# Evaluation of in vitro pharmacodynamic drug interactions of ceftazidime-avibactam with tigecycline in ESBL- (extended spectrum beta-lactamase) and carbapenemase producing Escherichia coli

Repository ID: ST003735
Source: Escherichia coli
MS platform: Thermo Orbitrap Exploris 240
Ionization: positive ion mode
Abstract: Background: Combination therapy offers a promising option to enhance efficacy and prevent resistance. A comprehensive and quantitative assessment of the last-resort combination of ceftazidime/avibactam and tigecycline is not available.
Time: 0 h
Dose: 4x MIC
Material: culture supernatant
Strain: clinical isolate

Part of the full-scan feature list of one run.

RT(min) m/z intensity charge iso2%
1.68 313.1756 1.9e6 - -
1.68 325.1757 1.7e6 - -
1.68 404.2178 1.6e6 - -
1.68 323.1599 1.6e6 - -
1.68 367.1856 1.6e6 - -
1.68 337.1757 1.6e6 - -
1.68 254.1499 1.3e6 - -
1.68 283.1651 1.3e6 - -
1.68 319.1649 1.3e6 - -
1.68 331.1861 1.3e6 - -
1.68 228.4162 1.3e6 - -
1.68 385.2445 1.2e6 - -
1.68 442.2548 1.1e6 - -
1.68 378.2018 1.1e6 - -
1.68 214.1074 1.1e6 - -
1.68 299.1599 1.1e6 - -
1.68 406.2335 1.1e6 - -
1.68 402.2385 1.1e6 - -
1.68 285.1807 9.5e5 - -
1.68 84.0431 9.4e5 - -
1.68 212.0917 9.1e5 - -
1.68 430.2546 9.1e5 - -
1.68 656.3864 9.0e5 - -
1.68 464.2386 8.9e5 - -
1.68 273.1270 8.9e5 - -
1.68 315.1547 8.5e5 - -
1.68 418.1986 8.3e5 - -
1.68 423.2600 8.0e5 - -
1.68 209.1283 7.4e5 - -
1.68 397.2445 7.2e5 - -
1.68 182.0810 7.2e5 - -
1.68 425.2758 6.9e5 - -
1.68 354.2023 6.9e5 - -
1.68 535.3123 6.8e5 - -
1.68 185.1283 6.3e5 - -
1.69 166.0861 7.7e6 - -
1.69 197.1284 7.3e6 - -
1.69 324.1916 5.9e6 - -
1.69 225.1233 5.9e6 1 -
1.69 328.1865 5.7e6 - -
1.69 211.1076 5.2e6 - -
1.69 295.1109 5.0e6 - -
1.69 620.3647 4.5e6 1 -
1.69 72.0806 4.4e6 - -
1.69 390.2022 4.3e6 - -
1.69 261.0903 3.9e6 - -
1.69 201.1233 3.8e6 - -
1.69 424.2440 3.6e6 - -
1.69 183.1127 3.2e6 - -
1.69 123.0552 3.1e6 - -
1.69 468.2337 3.0e6 - -
1.69 290.1134 2.9e6 - -
1.69 572.3649 2.6e6 1 -
1.69 600.3962 2.5e6 - -
1.69 242.1499 2.3e6 - -
1.69 277.1545 2.2e6 - -
1.69 683.4333 2.2e6 1 -
1.69 699.4640 2.2e6 - -
1.69 208.0967 2.1e6 - -
1.69 326.1709 2.0e6 - -
1.69 782.5012 1.9e6 - -
1.69 455.3224 1.9e6 - -
1.69 346.1759 1.7e6 - -
1.69 365.1705 1.6e6 - -
1.69 228.1341 1.6e6 - -
1.69 372.2127 1.5e6 - -
1.69 167.0814 1.5e6 - -
1.69 233.0954 1.4e6 - -
1.69 287.1599 1.3e6 - -
1.69 200.1110 1.3e6 - -
1.69 157.0970 1.3e6 - -
1.69 323.1964 1.2e6 - -
1.69 592.3450 1.2e6 - -
1.69 364.1845 1.1e6 - -
1.69 215.1178 1.1e6 - -
1.69 249.1232 9.8e5 - -
1.69 324.2279 8.9e5 - -
1.69 310.2124 8.7e5 - -
1.69 478.2542 7.3e5 - -
1.69 305.1704 6.9e5 - -
1.69 450.2234 6.8e5 - -
1.71 210.1349 3.4e6 - -
1.71 229.1182 3.3e6 - -
1.71 126.0548 2.0e6 - -
1.71 443.3226 2.0e6 - -
1.71 685.4485 2.0e6 - -
1.71 669.4175 1.9e6 1 -
1.71 552.3752 1.9e6 - -
1.71 60.0443 1.7e6 - -
1.71 482.2969 1.4e6 - -
1.71 187.1076 1.4e6 - -
1.71 189.1022 1.0e6 - -
1.71 618.3523 9.8e5 - -
1.71 337.2232 8.9e5 - -
1.71 150.0912 8.1e5 - -
1.71 634.3800 7.6e5 - -
1.72 227.1026 6.6e6 - -
1.72 276.1340 2.1e6 - -
1.72 130.0497 1.7e6 - -
1.72 171.1491 1.5e6 - -
1.72 169.1334 9.7e5 - -
1.72 329.2200 6.5e5 - -
1.74 406.1971 4.7e6 1 -
1.74 209.0920 3.3e6 - -
1.74 330.2385 1.6e6 - -
1.74 245.1774 1.3e6 - -
1.74 303.1549 1.1e6 - -
1.74 364.1288 9.3e5 - -
1.74 505.3019 8.5e5 - -
1.76 382.1396 4.0e6 1 -
1.76 369.1654 2.1e6 - -
1.76 768.5217 1.8e6 1 -
1.76 784.5535 1.5e6 1 -
1.76 245.1924 1.3e6 - -
1.76 650.3750 1.1e6 - -
1.76 226.1186 9.7e5 - -
1.76 263.1497 7.7e5 - -
1.76 469.2287 6.9e5 - -
1.76 383.2287 6.5e5 - -
1.76 626.3172 6.5e5 - -
1.77 120.0806 1.6e6 - -
1.77 220.1179 1.3e6 - -
1.77 156.1129 7.7e5 - -
1.79 629.3746 2.4e6 1 -
1.79 290.1133 2.3e6 - -
1.79 560.4010 1.8e6 1 -
1.79 643.4379 1.4e6 - -
1.79 351.1548 9.9e5 - -
1.79 129.0657 9.8e5 - -
1.79 881.6056 9.1e5 1 -
1.79 245.1965 6.3e5 - -
1.80 510.3281 1.7e6 1 -
1.80 176.0916 1.2e6 - -
1.80 175.1076 1.0e6 - -
1.80 516.3388 1.0e6 1 -
1.80 158.0810 9.9e5 - -
1.80 756.5218 8.5e5 - -
1.82 360.1585 6.0e6 1 -
1.82 272.1603 3.9e6 1 -
1.82 604.3366 2.3e6 1 -
1.82 192.1018 1.6e6 - -
1.82 247.1928 1.3e6 - -
1.82 663.3587 9.3e5 1 -
1.82 638.3210 8.2e5 - -
1.83 227.0814 2.4e6 - -
1.83 245.1941 1.5e6 - -
1.85 419.1810 2.2e6 1 -
1.85 179.1177 1.5e6 - -
1.85 122.0729 1.5e6 - -
1.85 615.3588 8.8e5 - -
1.85 475.2583 6.9e5 - -
1.87 489.2738 2.4e6 1 -
1.87 167.1178 9.8e5 - -
1.87 479.2626 8.5e5 1 -
1.87 267.1702 6.6e5 - -
1.88 137.1072 2.0e6 - -
1.88 101.1072 1.9e6 - -
1.88 378.1479 8.8e5 - -
1.90 323.1388 2.4e6 1 -
1.90 149.1072 1.3e6 - -
1.90 400.2552 1.0e6 - -
1.90 374.2284 9.8e5 - -
1.90 488.3158 6.4e5 - -
1.91 132.1017 7.4e6 - -
1.91 105.0698 4.8e6 - -
1.91 122.0963 4.8e6 1 -
1.91 473.2754 3.0e6 1 -
1.91 463.2887 2.7e6 1 -
1.91 302.1133 2.1e6 1 -
1.91 195.0763 2.1e6 - -
1.91 459.2598 1.5e6 1 -
1.91 212.1029 1.3e6 - -
1.91 691.4493 1.0e6 1 -
1.91 403.1499 8.7e5 - -
1.91 783.5406 8.4e5 - -
1.93 320.1239 6.2e6 1 -
1.93 340.1865 4.9e6 1 -
1.93 471.2446 2.8e6 - -
1.93 473.2965 1.5e6 1 -
1.93 471.2810 7.9e5 - -
1.93 564.3019 7.8e5 - -
1.93 562.2499 7.1e5 - -
1.94 227.1026 4.7e6 1 -
1.94 378.2385 1.2e6 1 -
1.94 399.2599 1.2e6 1 -
1.94 507.2422 9.6e5 - -
1.94 315.2104 7.9e5 - -
1.94 635.3390 7.7e5 - -
1.94 558.3491 7.4e5 - -
1.94 521.2964 6.4e5 - -
1.96 245.1495 7.3e6 1 8
1.96 487.3123 2.0e6 - -
1.96 782.5374 2.0e6 - -
1.96 582.3125 1.4e6 1 -
1.96 470.2969 1.1e6 - -
1.96 251.1413 9.7e5 - -
1.96 568.3332 6.8e5 - -
1.97 584.3647 5.8e6 1 -
1.97 90.0548 3.4e6 - -
1.97 590.3294 1.5e6 - -
1.97 305.1705 1.0e6 - -
1.97 472.2481 7.3e5 - -
1.99 120.0806 1.8e6 - -
1.99 344.2472 1.7e6 - -
1.99 302.2072 9.7e5 - -
1.99 175.0865 9.1e5 - -
1.99 251.1568 8.8e5 - -
1.99 355.1496 8.0e5 - -
2.00 201.1596 9.6e5 - -
2.00 244.2019 7.4e5 - -
2.02 440.1813 1.3e6 1 -
2.02 681.4171 1.0e6 - -
2.02 587.3843 8.2e5 - -
2.02 321.1112 7.3e5 - -
2.03 215.1389 7.7e6 - -
2.03 226.1185 9.2e5 - -
2.05 323.1388 1.8e6 - -
2.05 443.2498 9.0e5 - -
2.05 113.1072 7.7e5 - -
2.05 298.1758 7.3e5 - -
2.05 303.1548 7.2e5 - -
2.05 324.2025 6.6e5 - -
2.07 199.1803 6.9e6 1 -
2.07 671.4693 6.1e6 1 4
2.07 344.2398 2.1e6 - -
2.07 273.1267 1.4e6 - -
2.07 344.2717 8.2e5 - -
2.07 339.1661 8.2e5 - -
2.07 97.0759 8.0e5 - -
2.08 588.4323 6.0e6 1 8
2.08 659.4695 5.6e6 1 9
2.08 366.2358 3.9e6 1 -
2.08 709.4824 3.6e6 1 12
2.08 86.0948 2.3e6 - -
2.08 719.4690 1.9e6 1 -
2.08 251.1431 1.5e6 - -
2.08 314.1709 1.3e6 1 -
2.08 76.3894 8.7e5 - -
2.08 216.1422 8.5e5 - -
2.08 606.3868 8.2e5 1 -
2.08 371.2072 7.8e5 - -
2.08 679.4374 7.7e5 1 -
2.10 574.4170 6.1e6 1 6
2.10 345.2512 3.3e6 - -
2.10 382.2099 3.2e6 1 -
2.10 293.1129 3.2e6 1 -
2.10 165.1021 2.2e6 - -
2.10 725.4562 8.7e5 1 -
2.10 585.4326 8.5e5 1 -
2.10 608.4011 8.3e5 1 -
2.10 675.4638 7.0e5 - -
2.10 326.2434 6.8e5 - -
2.10 86.0642 6.3e5 - -
2.11 213.1596 6.0e6 1 -
2.11 185.1647 2.9e6 1 -
2.11 622.4165 1.9e6 - -
2.11 346.1429 9.1e5 - -
2.13 212.1029 1.3e6 - -
2.13 247.1110 1.0e6 - -
2.14 277.1217 1.7e6 - -
2.16 419.1811 2.9e6 1 -
2.16 211.1440 2.3e6 - -
2.16 342.2242 1.8e6 - -
2.16 707.4668 1.6e6 1 -
2.16 269.1858 9.4e5 - -
2.16 714.4274 8.5e5 - -
2.16 342.2194 7.1e5 - -
2.17 392.1814 3.0e6 1 -
2.17 380.1945 1.2e6 - -
2.17 170.0810 1.2e6 - -
2.17 369.2131 1.1e6 - -
2.19 343.2357 2.4e6 - -
2.19 364.2206 1.8e6 1 -
2.19 414.2790 1.5e6 - -
2.19 183.1491 1.5e6 - -
2.19 705.4514 8.5e5 1 -
2.19 623.4202 8.0e5 - -
2.21 669.4536 5.3e6 1 -
2.21 70.0639 2.5e6 - -
2.21 592.3812 2.4e6 1 -
2.21 570.3854 2.0e6 1 -
2.21 456.2338 1.9e6 1 -
2.21 712.4113 1.6e6 1 -
2.21 102.1025 1.4e6 - -
2.21 123.0915 1.0e6 - -
2.22 657.4536 4.4e6 1 -
2.22 120.0807 2.9e6 1 -
2.22 306.1445 1.8e6 1 -
2.22 279.1609 1.0e6 - -
2.22 309.1806 8.0e5 - -
2.24 408.2490 2.0e6 - -
2.24 74.0599 1.0e6 - -
2.24 673.4487 7.0e5 1 -
2.25 289.1544 4.0e6 - -
2.25 231.1621 1.3e6 - -
2.25 342.2273 1.3e6 - -
2.25 215.1025 1.2e6 - -
2.25 647.3753 8.5e5 - -
2.25 280.1675 8.0e5 - -
2.25 253.1540 7.1e5 - -
2.25 468.2337 6.7e5 - -
2.25 557.3329 6.7e5 - -
2.25 347.1596 6.3e5 - -
2.27 649.3432 2.6e6 1 -
2.27 482.2969 1.9e6 1 -
2.27 219.0796 1.6e6 - -
2.27 410.1706 1.4e6 - -
2.27 251.1415 1.4e6 - -
2.27 271.1651 1.2e6 - -
2.27 768.5215 9.2e5 1 -
2.27 780.5218 8.4e5 - -
2.27 594.3845 8.1e5 - -
2.27 353.1704 6.8e5 - -
2.27 229.1467 6.6e5 - -
2.28 224.0916 1.1e6 - -
2.28 289.1391 8.6e5 - -
2.28 337.1949 7.0e5 - -
2.30 139.0500 1.5e6 - -
2.30 135.0915 9.7e5 - -
2.30 539.2857 6.7e5 - -
2.33 72.0806 4.3e6 - -
2.33 251.1580 1.5e6 - -
2.33 231.1763 1.3e6 - -
2.33 377.1452 1.2e6 - -
2.33 229.1612 7.7e5 - -
2.33 374.1709 7.5e5 - -
2.33 259.1287 7.5e5 - -
2.33 362.2106 6.4e5 - -
2.35 601.3436 2.5e6 1 -
2.35 506.3053 1.8e6 - -
2.35 99.0915 1.8e6 - -
2.35 514.3230 1.7e6 - -
2.35 599.3277 1.5e6 1 -
2.35 76.0392 1.1e6 - -
2.35 403.1531 1.0e6 - -
2.36 139.0501 3.2e6 - -
2.36 231.1622 1.2e6 - -
2.36 408.2601 9.8e5 - -
2.38 300.1551 2.1e6 - -
2.38 621.3231 1.7e6 1 -
2.38 754.5059 1.6e6 1 -
2.38 251.1417 1.1e6 - -
2.38 677.4340 1.0e6 1 -
2.38 449.2731 1.0e6 - -
2.38 356.2654 6.7e5 - -
2.39 505.3015 7.0e6 - -
2.39 277.1179 3.6e6 1 -
2.39 360.2126 2.3e6 - -
2.39 698.3953 1.4e6 - -
2.39 378.2383 1.3e6 - -
2.39 337.2231 9.8e5 - -
2.39 553.2288 9.6e5 - -
2.39 303.1910 7.8e5 - -
2.41 233.1741 6.3e5 - -
2.42 99.0915 4.1e6 - -
2.42 288.0976 1.5e6 - -
2.42 521.2962 1.3e6 1 -
2.42 604.3331 9.9e5 1 -
2.42 618.3490 7.9e5 1 -
2.42 355.1762 6.3e5 - -
2.44 199.1804 2.5e6 1 -
2.44 306.1081 2.3e6 1 -
2.44 550.2864 2.3e6 1 -
2.44 657.3959 2.2e6 - -
2.44 560.4012 2.2e6 1 -
2.44 544.3336 1.5e6 1 -
2.44 327.1911 9.2e5 - -
2.44 562.3801 8.0e5 - -
2.44 659.4326 6.7e5 - -
2.45 489.3642 2.5e6 1 -
2.45 61.2969 1.5e6 - -
2.45 576.3960 1.2e6 - -
2.45 229.1468 7.4e5 - -
2.45 590.3543 7.1e5 - -
2.45 525.3751 6.6e5 - -
2.47 572.4010 5.1e6 1 -
2.47 376.2228 3.5e6 1 -
2.47 305.1493 1.4e6 - -
2.47 323.1387 1.3e6 - -
2.47 209.1283 1.1e6 - -
2.47 537.3754 8.5e5 - -
2.47 699.3993 7.1e5 - -
2.47 100.0949 6.6e5 - -
2.48 246.1830 5.1e6 1 9
2.48 245.1719 8.0e5 - -
2.48 426.3071 7.7e5 - -
2.50 245.1748 2.0e6 - -
2.50 358.2081 1.9e6 - -
2.50 245.2385 1.7e6 - -
2.50 461.2731 1.5e6 1 -
2.50 245.1354 9.6e5 - -
2.52 558.3856 1.8e6 1 -
2.52 231.1625 1.2e6 - -
2.52 245.2370 1.2e6 - -
2.52 505.2287 7.3e5 - -
2.52 273.1319 6.2e5 - -
2.53 118.1225 1.9e6 - -
2.53 228.4168 9.5e5 - -
2.55 392.1927 2.3e6 1 -
2.55 89.0418 9.6e5 - -
